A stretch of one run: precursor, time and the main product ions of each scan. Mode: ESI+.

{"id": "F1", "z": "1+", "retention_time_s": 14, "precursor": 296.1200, "peaks": [[86.0965, 148], [104.1069, 999], [105.1102, 31], [236.9924, 250]]}

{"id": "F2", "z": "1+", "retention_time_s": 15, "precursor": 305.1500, "peaks": [[69.9670, 32], [81.0208, 46], [84.9533, 37], [104.1071, 272], [122.9244, 57], [169.9861, 43], [172.1137, 55], [197.9518, 194], [201.1278, 183], [202.1242, 999], [203.1438, 467], [215.9632, 47], [222.9827, 85], [246.1522, 71], [247.1715, 39]]}

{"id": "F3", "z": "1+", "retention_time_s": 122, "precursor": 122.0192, "peaks": [[60.9869, 40], [62.9292, 10], [70.0127, 17], [78.9973, 44], [79.0179, 54], [80.9451, 13], [84.9596, 77], [88.0226, 13], [97.0075, 217], [99.0032, 51], [100.0243, 14], [104.0086, 13], [116.9661, 18], [122.0191, 999]]}

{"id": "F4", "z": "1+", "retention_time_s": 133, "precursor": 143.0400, "peaks": [[60.9868, 29], [78.9971, 82], [84.9597, 452], [97.0075, 268], [102.0129, 126], [102.9702, 74], [118.9677, 58], [120.0235, 999]]}

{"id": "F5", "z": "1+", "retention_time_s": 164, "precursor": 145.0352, "peaks": [[62.9294, 26], [78.9971, 26], [84.9598, 140], [97.0075, 68], [102.9704, 23], [104.0083, 34], [120.9648, 27], [121.9661, 111], [122.0191, 999]]}

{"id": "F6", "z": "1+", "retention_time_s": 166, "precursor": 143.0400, "peaks": [[59.9309, 28], [60.9581, 44], [60.9869, 38], [78.9971, 69], [79.0182, 37], [84.9598, 367], [97.0076, 228], [102.0130, 99], [102.9702, 45], [118.9673, 125], [120.0235, 999], [120.9651, 54]]}

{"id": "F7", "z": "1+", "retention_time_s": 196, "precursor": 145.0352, "peaks": [[62.9294, 44], [78.9972, 27], [84.9597, 112], [97.0075, 68], [103.9553, 31], [104.0085, 39], [120.9648, 34], [121.9660, 206], [122.0191, 999], [126.9552, 30]]}

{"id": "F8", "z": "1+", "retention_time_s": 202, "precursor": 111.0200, "peaks": [[55.0548, 22], [55.9348, 117], [68.9628, 26], [69.9342, 265], [70.9420, 360], [70.9581, 999], [72.9373, 26], [77.9990, 41], [78.9989, 35], [87.0040, 262], [88.0042, 653], [88.9526, 127], [88.9684, 418], [89.0022, 150], [97.0095, 336], [98.0071, 63], [106.9791, 27]]}

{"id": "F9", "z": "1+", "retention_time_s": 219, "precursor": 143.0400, "peaks": [[59.9306, 98], [60.9581, 62], [60.9867, 36], [61.9282, 29], [78.9971, 85], [79.0179, 48], [84.9597, 262], [97.0075, 236], [100.9567, 26], [102.0129, 97], [102.9700, 39], [116.9715, 31], [118.9673, 424], [119.9681, 85], [120.0235, 999], [120.9650, 190]]}

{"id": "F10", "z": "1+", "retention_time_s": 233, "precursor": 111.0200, "peaks": [[55.9349, 116], [68.9630, 22], [69.9343, 265], [70.9421, 222], [70.9581, 813], [77.9990, 47], [87.0040, 300], [88.0042, 999], [88.9522, 87], [88.9683, 261], [89.0019, 242], [97.0095, 426], [98.0074, 80]]}

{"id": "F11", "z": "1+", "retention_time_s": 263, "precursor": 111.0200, "peaks": [[55.9349, 106], [68.9629, 42], [69.9343, 213], [70.9421, 197], [70.9582, 705], [77.9991, 58], [87.0041, 323], [88.0043, 999], [88.9526, 72], [88.9685, 239], [89.0019, 186], [96.0096, 22], [97.0096, 367], [98.0074, 64]]}

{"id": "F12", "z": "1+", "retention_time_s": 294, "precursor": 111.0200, "peaks": [[55.9348, 63], [69.9343, 110], [70.9420, 266], [70.9581, 391], [72.9373, 43], [77.9989, 172], [87.0041, 910], [88.0042, 999], [88.9523, 89], [88.9684, 144], [89.0019, 187], [96.0093, 73], [97.0095, 370], [98.0072, 61]]}

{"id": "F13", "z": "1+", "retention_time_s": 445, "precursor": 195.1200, "peaks": [[71.9405, 56], [71.9521, 77], [72.9374, 211], [89.0597, 234], [90.9476, 58], [112.9667, 134], [113.9636, 999], [130.9664, 80], [130.9773, 42], [130.9888, 29], [131.0000, 58], [131.9742, 400], [133.0859, 40], [135.0439, 57], [148.9770, 151], [154.0163, 28], [154.9901, 34], [195.1211, 33]]}

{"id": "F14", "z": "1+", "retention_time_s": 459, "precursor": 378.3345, "peaks": [[114.9455, 64], [136.0175, 68], [156.9058, 75], [378.3343, 999]]}

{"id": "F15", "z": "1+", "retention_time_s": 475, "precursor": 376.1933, "peaks": [[51.9074, 37], [61.9049, 36], [120.1627, 41], [200.8922, 44], [331.1357, 50], [333.1500, 177], [334.1597, 105], [335.1658, 999], [336.1716, 103]]}

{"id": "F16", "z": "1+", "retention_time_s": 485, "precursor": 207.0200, "peaks": [[115.9640, 999], [116.9724, 45], [133.9745, 255], [156.9906, 40], [165.9909, 60], [184.0014, 109]]}

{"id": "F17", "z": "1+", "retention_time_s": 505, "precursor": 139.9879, "peaks": [[57.9353, 174], [74.0967, 26], [98.9613, 89], [116.9719, 999], [139.9879, 41]]}

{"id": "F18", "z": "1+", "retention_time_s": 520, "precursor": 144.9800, "peaks": [[62.9294, 189], [103.9555, 125], [120.9649, 26], [121.9661, 999], [144.9821, 36]]}

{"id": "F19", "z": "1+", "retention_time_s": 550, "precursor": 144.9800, "peaks": [[62.9294, 198], [103.9555, 123], [121.9660, 999], [144.9821, 44]]}

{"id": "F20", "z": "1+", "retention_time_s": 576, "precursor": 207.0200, "peaks": [[115.9640, 999], [116.9723, 44], [133.9746, 258], [165.9911, 40], [184.0014, 110]]}

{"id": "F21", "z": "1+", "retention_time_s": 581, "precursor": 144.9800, "peaks": [[62.9294, 208], [103.9554, 135], [121.9660, 999], [144.9819, 41]]}

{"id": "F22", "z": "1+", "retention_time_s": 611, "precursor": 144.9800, "peaks": [[62.9294, 204], [103.9555, 118], [121.9661, 999], [144.9819, 52]]}

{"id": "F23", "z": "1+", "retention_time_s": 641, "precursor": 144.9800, "peaks": [[62.9294, 189], [103.9554, 126], [121.9660, 999], [144.9817, 40]]}

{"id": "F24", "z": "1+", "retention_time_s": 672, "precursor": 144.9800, "peaks": [[62.9294, 194], [103.9554, 124], [121.9660, 999], [144.9819, 53]]}

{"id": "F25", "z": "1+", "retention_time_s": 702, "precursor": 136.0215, "peaks": [[94.0646, 23], [136.0215, 999]]}

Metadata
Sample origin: Mus musculus
Acquired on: Q Exactive
Extract: methanol-water (1:1)
Sex: female
Method: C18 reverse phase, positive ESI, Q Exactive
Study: ABX 3D Mouse Plates 17-21
Repository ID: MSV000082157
